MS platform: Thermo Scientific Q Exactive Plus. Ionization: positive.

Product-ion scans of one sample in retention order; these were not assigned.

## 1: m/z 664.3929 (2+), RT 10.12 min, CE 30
mass 664.397 int 100
mass 656.381 int 10
mass 655.881 int 21
mass 641.884 int 12
mass 205.107 int 15
mass 177.112 int 26
mass 133.086 int 77
mass 131.070 int 12
mass 117.091 int 10
mass 103.039 int 65

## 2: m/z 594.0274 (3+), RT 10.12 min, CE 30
mass 243.152 int 11
mass 221.139 int 35
mass 199.125 int 34
mass 177.112 int 67
mass 175.097 int 7
mass 155.099 int 19
mass 146.094 int 10
mass 133.086 int 100
mass 131.070 int 7
mass 124.081 int 18

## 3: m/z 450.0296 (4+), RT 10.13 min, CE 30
mass 283.175 int 7
mass 243.152 int 13
mass 221.139 int 27
mass 199.125 int 23
mass 177.112 int 64
mass 155.099 int 17
mass 146.094 int 13
mass 134.089 int 7
mass 133.086 int 100
mass 124.081 int 22

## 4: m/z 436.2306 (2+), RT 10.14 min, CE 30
mass 238.079 int 11
mass 237.076 int 100
mass 193.050 int 54
mass 177.112 int 12
mass 149.024 int 27
mass 133.086 int 36
mass 110.036 int 17
mass 89.060 int 60
mass 87.044 int 13
mass 73.029 int 9

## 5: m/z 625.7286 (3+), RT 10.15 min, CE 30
mass 625.730 int 22
mass 620.389 int 21
mass 620.054 int 38
mass 251.665 int 18
mass 243.152 int 15
mass 229.652 int 16
mass 221.139 int 32
mass 199.125 int 16
mass 177.112 int 54
mass 133.086 int 100

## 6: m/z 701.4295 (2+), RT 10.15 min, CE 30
mass 701.430 int 100
mass 693.418 int 11
mass 692.916 int 23
mass 678.920 int 13
mass 229.652 int 10
mass 221.139 int 15
mass 205.107 int 18
mass 177.112 int 33
mass 133.086 int 87
mass 117.091 int 11

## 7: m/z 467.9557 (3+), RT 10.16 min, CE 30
mass 243.151 int 13
mass 221.139 int 30
mass 205.107 int 12
mass 199.125 int 19
mass 193.050 int 13
mass 177.112 int 52
mass 155.099 int 11
mass 133.086 int 100
mass 124.081 int 13
mass 102.068 int 23

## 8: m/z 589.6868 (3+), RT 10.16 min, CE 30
mass 265.165 int 10
mass 243.152 int 16
mass 221.139 int 32
mass 199.125 int 22
mass 177.112 int 54
mass 175.097 int 10
mass 155.099 int 13
mass 133.086 int 100
mass 131.070 int 14
mass 124.081 int 15

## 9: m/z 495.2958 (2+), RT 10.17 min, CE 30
mass 495.297 int 16
mass 458.788 int 7
mass 450.276 int 5
mass 205.107 int 5
mass 177.112 int 8
mass 133.086 int 19
mass 89.060 int 33
mass 87.044 int 8
mass 73.029 int 100

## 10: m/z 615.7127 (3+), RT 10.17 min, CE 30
mass 615.714 int 15
mass 604.368 int 14
mass 604.036 int 16
mass 243.152 int 12
mass 221.139 int 27
mass 199.125 int 15
mass 177.112 int 50
mass 147.065 int 11
mass 133.086 int 100
mass 131.070 int 13

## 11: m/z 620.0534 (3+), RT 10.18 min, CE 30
mass 273.678 int 10
mass 251.665 int 14
mass 243.152 int 16
mass 229.652 int 15
mass 221.139 int 37
mass 207.639 int 9
mass 199.125 int 20
mass 177.112 int 53
mass 155.099 int 10
mass 133.086 int 100

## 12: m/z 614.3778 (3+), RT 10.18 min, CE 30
mass 265.165 int 13
mass 243.152 int 20
mass 229.652 int 8
mass 221.139 int 41
mass 199.125 int 29
mass 177.112 int 63
mass 155.099 int 16
mass 146.094 int 9
mass 133.086 int 100
mass 131.070 int 8

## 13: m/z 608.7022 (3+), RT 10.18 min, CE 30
mass 283.176 int 7
mass 243.152 int 14
mass 221.139 int 35
mass 199.125 int 33
mass 177.112 int 64
mass 168.107 int 7
mass 155.099 int 23
mass 146.094 int 11
mass 133.086 int 100
mass 131.070 int 7

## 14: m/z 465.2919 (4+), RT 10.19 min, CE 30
mass 283.175 int 8
mass 265.165 int 10
mass 243.152 int 15
mass 229.652 int 8
mass 221.139 int 39
mass 199.125 int 22
mass 177.112 int 59
mass 155.099 int 15
mass 146.094 int 12
mass 133.086 int 100

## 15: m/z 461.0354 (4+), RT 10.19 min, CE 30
mass 283.175 int 8
mass 243.152 int 17
mass 237.076 int 18
mass 221.139 int 36
mass 199.125 int 32
mass 193.050 int 17
mass 177.112 int 66
mass 155.099 int 18
mass 146.094 int 15
mass 133.086 int 100

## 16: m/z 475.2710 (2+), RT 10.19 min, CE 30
mass 237.076 int 64
mass 194.053 int 9
mass 193.050 int 100
mass 177.112 int 13
mass 149.024 int 28
mass 133.086 int 39
mass 110.036 int 8
mass 89.060 int 69
mass 87.044 int 12
mass 73.029 int 13

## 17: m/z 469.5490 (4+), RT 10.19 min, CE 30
mass 265.165 int 10
mass 251.665 int 9
mass 243.152 int 17
mass 229.652 int 9
mass 221.139 int 34
mass 199.126 int 22
mass 177.112 int 57
mass 155.099 int 17
mass 146.094 int 11
mass 133.086 int 100

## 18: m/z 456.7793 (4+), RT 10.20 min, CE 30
mass 283.175 int 7
mass 237.076 int 17
mass 221.139 int 18
mass 199.125 int 18
mass 193.050 int 13
mass 177.112 int 53
mass 168.107 int 8
mass 155.099 int 16
mass 146.094 int 13
mass 133.086 int 100

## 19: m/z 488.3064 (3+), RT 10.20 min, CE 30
mass 467.625 int 13
mass 243.152 int 16
mass 221.139 int 31
mass 205.107 int 12
mass 199.125 int 18
mass 193.050 int 17
mass 177.112 int 49
mass 133.086 int 100
mass 124.081 int 12
mass 102.068 int 19

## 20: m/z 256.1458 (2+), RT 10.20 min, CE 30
mass 174.612 int 21
mass 167.605 int 32
mass 162.113 int 44
mass 147.589 int 17
mass 95.086 int 21
mass 93.070 int 22
mass 88.039 int 31
mass 85.029 int 100
mass 67.055 int 18
mass 60.081 int 35

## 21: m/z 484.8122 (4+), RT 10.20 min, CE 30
mass 273.678 int 15
mass 265.165 int 22
mass 251.665 int 19
mass 243.152 int 27
mass 229.652 int 15
mass 221.139 int 67
mass 199.126 int 40
mass 177.112 int 100
mass 155.099 int 24
mass 146.094 int 21

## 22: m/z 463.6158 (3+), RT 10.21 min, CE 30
mass 686.408 int 12
mass 221.139 int 19
mass 205.107 int 12
mass 199.125 int 14
mass 177.112 int 48
mass 133.086 int 100
mass 131.070 int 17
mass 124.081 int 14
mass 103.039 int 56
mass 102.068 int 15

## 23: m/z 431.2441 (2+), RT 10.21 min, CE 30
mass 369.154 int 11
mass 325.128 int 15
mass 317.160 int 26
mass 281.102 int 19
mass 237.076 int 11
mass 193.050 int 20
mass 133.086 int 18
mass 110.538 int 11
mass 110.036 int 100
mass 89.060 int 46

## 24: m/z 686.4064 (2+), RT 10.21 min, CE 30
mass 686.407 int 100
mass 678.392 int 10
mass 677.895 int 15
mass 663.898 int 8
mass 205.107 int 11
mass 177.112 int 19
mass 133.086 int 56
mass 131.070 int 8
mass 117.055 int 8
mass 103.039 int 50

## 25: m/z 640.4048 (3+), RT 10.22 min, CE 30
mass 640.405 int 13
mass 635.064 int 26
mass 634.730 int 19
mass 251.665 int 16
mass 243.152 int 14
mass 229.652 int 16
mass 221.139 int 31
mass 199.125 int 16
mass 177.112 int 54
mass 133.086 int 100

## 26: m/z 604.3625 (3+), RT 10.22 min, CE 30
mass 265.165 int 10
mass 243.151 int 15
mass 221.139 int 32
mass 199.125 int 18
mass 177.112 int 61
mass 175.096 int 8
mass 168.107 int 8
mass 155.099 int 12
mass 133.086 int 100
mass 131.070 int 14

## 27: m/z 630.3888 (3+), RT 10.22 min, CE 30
mass 630.389 int 22
mass 624.713 int 11
mass 619.044 int 15
mass 618.710 int 21
mass 243.152 int 11
mass 221.139 int 27
mass 199.125 int 16
mass 177.112 int 53
mass 133.086 int 100
mass 131.070 int 16

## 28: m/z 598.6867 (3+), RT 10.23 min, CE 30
mass 221.139 int 32
mass 199.125 int 25
mass 177.112 int 61
mass 175.097 int 12
mass 168.107 int 12
mass 155.099 int 17
mass 146.094 int 15
mass 133.086 int 100
mass 131.070 int 13
mass 124.081 int 16

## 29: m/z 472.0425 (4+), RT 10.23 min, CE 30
mass 283.175 int 7
mass 265.165 int 7
mass 243.152 int 11
mass 221.139 int 30
mass 199.125 int 23
mass 177.112 int 59
mass 164.104 int 6
mass 155.099 int 17
mass 146.094 int 15
mass 133.086 int 100

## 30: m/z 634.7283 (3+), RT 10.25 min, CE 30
mass 273.679 int 11
mass 265.165 int 11
mass 251.665 int 12
mass 243.152 int 13
mass 229.652 int 14
mass 221.139 int 35
mass 199.125 int 18
mass 177.112 int 59
mass 155.099 int 10
mass 133.086 int 100

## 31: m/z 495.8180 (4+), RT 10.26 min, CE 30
mass 273.678 int 14
mass 265.165 int 18
mass 251.665 int 20
mass 243.152 int 25
mass 229.652 int 23
mass 221.139 int 59
mass 199.125 int 38
mass 177.112 int 100
mass 155.099 int 27
mass 146.094 int 18

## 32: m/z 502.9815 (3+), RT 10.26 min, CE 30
mass 482.635 int 11
mass 482.298 int 10
mass 251.665 int 10
mass 243.152 int 13
mass 221.139 int 32
mass 205.107 int 11
mass 199.125 int 17
mass 177.112 int 51
mass 155.099 int 9
mass 133.086 int 100

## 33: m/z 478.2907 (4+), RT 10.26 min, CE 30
mass 708.420 int 8
mass 425.353 int 7
mass 283.175 int 7
mass 243.152 int 9
mass 221.139 int 24
mass 199.125 int 20
mass 177.112 int 57
mass 155.099 int 11
mass 146.094 int 10
mass 133.086 int 100

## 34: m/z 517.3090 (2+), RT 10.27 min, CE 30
mass 517.309 int 18
mass 480.801 int 5
mass 205.107 int 6
mass 177.112 int 8
mass 133.086 int 20
mass 89.060 int 33
mass 87.044 int 9
mass 73.029 int 100

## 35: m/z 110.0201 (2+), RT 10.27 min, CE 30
mass 208.748 int 13
mass 163.750 int 15
mass 127.932 int 14
mass 119.196 int 13
mass 111.657 int 15
mass 97.424 int 54
mass 67.939 int 100

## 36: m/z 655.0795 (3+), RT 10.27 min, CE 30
mass 655.080 int 28
mass 650.074 int 25
mass 649.739 int 68
mass 649.404 int 44
mass 251.665 int 30
mass 243.152 int 29
mass 229.652 int 29
mass 221.139 int 56
mass 199.125 int 32
mass 177.112 int 100

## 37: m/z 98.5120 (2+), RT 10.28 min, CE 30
mass 131.974 int 16
mass 113.964 int 19
mass 87.004 int 14
mass 81.070 int 100
mass 79.055 int 30
mass 72.937 int 20
mass 70.066 int 14
mass 67.788 int 28
mass 67.784 int 39
mass 57.935 int 20

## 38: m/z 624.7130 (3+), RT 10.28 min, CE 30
mass 251.665 int 11
mass 243.151 int 14
mass 229.652 int 11
mass 221.139 int 29
mass 199.125 int 15
mass 177.112 int 54
mass 175.097 int 11
mass 147.065 int 10
mass 133.086 int 100
mass 131.070 int 14

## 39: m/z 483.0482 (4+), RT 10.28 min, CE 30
mass 265.165 int 10
mass 243.152 int 19
mass 237.076 int 16
mass 221.139 int 37
mass 199.125 int 27
mass 193.050 int 13
mass 177.112 int 64
mass 155.099 int 22
mass 146.094 int 15
mass 133.086 int 100

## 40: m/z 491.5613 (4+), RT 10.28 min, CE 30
mass 283.175 int 12
mass 265.165 int 20
mass 251.665 int 12
mass 243.152 int 29
mass 229.652 int 16
mass 221.139 int 68
mass 199.125 int 43
mass 177.112 int 100
mass 155.099 int 24
mass 146.094 int 14

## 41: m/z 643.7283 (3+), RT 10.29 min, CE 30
mass 283.176 int 8
mass 265.164 int 10
mass 243.152 int 16
mass 229.652 int 9
mass 221.138 int 38
mass 199.125 int 26
mass 177.112 int 58
mass 155.099 int 13
mass 146.094 int 9
mass 133.086 int 100

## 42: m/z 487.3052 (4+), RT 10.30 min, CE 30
mass 283.175 int 11
mass 265.165 int 20
mass 243.152 int 26
mass 229.652 int 15
mass 221.640 int 12
mass 221.139 int 64
mass 199.125 int 42
mass 177.112 int 100
mass 155.099 int 28
mass 146.094 int 20

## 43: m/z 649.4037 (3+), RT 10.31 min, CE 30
mass 273.679 int 23
mass 265.165 int 23
mass 251.665 int 32
mass 243.152 int 23
mass 229.652 int 34
mass 221.139 int 60
mass 207.639 int 17
mass 199.125 int 37
mass 177.112 int 100
mass 155.099 int 19

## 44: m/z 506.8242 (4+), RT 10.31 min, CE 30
mass 273.678 int 16
mass 265.165 int 20
mass 251.665 int 17
mass 243.152 int 31
mass 229.652 int 19
mass 221.139 int 64
mass 199.125 int 37
mass 177.112 int 100
mass 155.099 int 23
mass 146.094 int 18

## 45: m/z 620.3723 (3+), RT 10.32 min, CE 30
mass 620.373 int 29
mass 614.699 int 17
mass 258.655 int 16
mass 235.118 int 14
mass 221.139 int 20
mass 177.112 int 48
mass 175.097 int 16
mass 147.065 int 16
mass 133.086 int 100
mass 131.070 int 21

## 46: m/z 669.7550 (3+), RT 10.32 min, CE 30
mass 669.756 int 53
mass 664.750 int 26
mass 664.415 int 53
mass 664.080 int 65
mass 251.665 int 31
mass 243.152 int 26
mass 229.652 int 31
mass 221.139 int 61
mass 199.125 int 32
mass 177.112 int 100

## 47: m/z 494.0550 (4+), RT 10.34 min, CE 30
mass 283.176 int 13
mass 265.165 int 18
mass 243.152 int 25
mass 221.139 int 56
mass 199.125 int 43
mass 177.112 int 100
mass 175.096 int 10
mass 168.107 int 12
mass 155.099 int 27
mass 146.094 int 22

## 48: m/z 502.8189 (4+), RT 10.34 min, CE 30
mass 265.165 int 20
mass 251.665 int 17
mass 243.152 int 30
mass 237.076 int 18
mass 229.652 int 18
mass 221.139 int 62
mass 199.125 int 41
mass 193.050 int 19
mass 177.112 int 100
mass 155.099 int 23

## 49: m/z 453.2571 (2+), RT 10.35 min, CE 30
mass 436.230 int 16
mass 369.155 int 17
mass 325.128 int 19
mass 317.160 int 15
mass 295.147 int 14
mass 281.102 int 24
mass 193.050 int 20
mass 133.086 int 28
mass 110.036 int 100
mass 89.060 int 62

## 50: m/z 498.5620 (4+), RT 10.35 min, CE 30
mass 281.102 int 15
mass 265.165 int 18
mass 243.151 int 23
mass 238.080 int 16
mass 237.076 int 39
mass 221.139 int 54
mass 199.125 int 38
mass 193.050 int 23
mass 177.112 int 100
mass 155.099 int 21

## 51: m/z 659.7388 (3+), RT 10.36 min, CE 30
mass 659.740 int 70
mass 654.399 int 46
mass 654.065 int 46
mass 251.665 int 21
mass 243.152 int 24
mass 229.652 int 25
mass 221.139 int 55
mass 199.125 int 28
mass 177.112 int 100
mass 175.097 int 20

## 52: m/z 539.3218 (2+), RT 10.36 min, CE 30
mass 539.322 int 84
mass 516.813 int 11
mass 502.814 int 13
mass 243.650 int 12
mass 205.107 int 21
mass 177.112 int 22
mass 133.086 int 65
mass 117.055 int 11
mass 89.060 int 100
mass 87.044 int 29

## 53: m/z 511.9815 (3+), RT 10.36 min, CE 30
mass 243.152 int 12
mass 237.076 int 20
mass 221.139 int 28
mass 205.107 int 11
mass 199.125 int 19
mass 193.050 int 31
mass 177.112 int 46
mass 155.099 int 10
mass 133.086 int 100
mass 124.081 int 12

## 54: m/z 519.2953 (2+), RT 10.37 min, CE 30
mass 238.079 int 10
mass 237.076 int 92
mass 193.050 int 100
mass 177.112 int 20
mass 149.024 int 26
mass 133.086 int 55
mass 110.036 int 14
mass 89.060 int 92
mass 87.044 int 18
mass 73.029 int 25

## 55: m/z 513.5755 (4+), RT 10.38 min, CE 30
mass 285.516 int 14
mass 265.165 int 22
mass 251.665 int 19
mass 243.152 int 31
mass 229.652 int 21
mass 221.139 int 57
mass 199.125 int 42
mass 177.112 int 100
mass 155.099 int 21
mass 146.094 int 15

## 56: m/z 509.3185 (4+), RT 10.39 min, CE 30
mass 265.165 int 21
mass 243.152 int 27
mass 237.076 int 50
mass 229.652 int 14
mass 221.139 int 62
mass 199.125 int 44
mass 193.050 int 23
mass 177.112 int 100
mass 155.099 int 25
mass 146.094 int 15

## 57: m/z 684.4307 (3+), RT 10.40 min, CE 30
mass 684.432 int 58
mass 679.423 int 33
mass 679.090 int 72
mass 678.757 int 44
mass 251.665 int 28
mass 243.152 int 25
mass 229.652 int 29
mass 221.139 int 55
mass 199.125 int 33
mass 177.112 int 100

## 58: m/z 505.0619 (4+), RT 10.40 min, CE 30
mass 283.176 int 13
mass 265.165 int 17
mass 243.152 int 25
mass 237.076 int 26
mass 221.139 int 57
mass 199.125 int 42
mass 193.050 int 23
mass 177.112 int 100
mass 155.099 int 29
mass 146.094 int 22

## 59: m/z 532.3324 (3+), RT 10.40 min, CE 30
mass 517.326 int 13
mass 511.651 int 13
mass 243.152 int 14
mass 229.652 int 15
mass 221.139 int 30
mass 205.108 int 15
mass 199.126 int 17
mass 193.050 int 15
mass 177.112 int 51
mass 133.086 int 100

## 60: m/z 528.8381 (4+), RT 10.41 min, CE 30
mass 273.678 int 15
mass 265.165 int 18
mass 251.664 int 19
mass 243.152 int 27
mass 229.652 int 20
mass 221.139 int 64
mass 199.125 int 38
mass 177.112 int 100
mass 155.099 int 22
mass 146.094 int 17
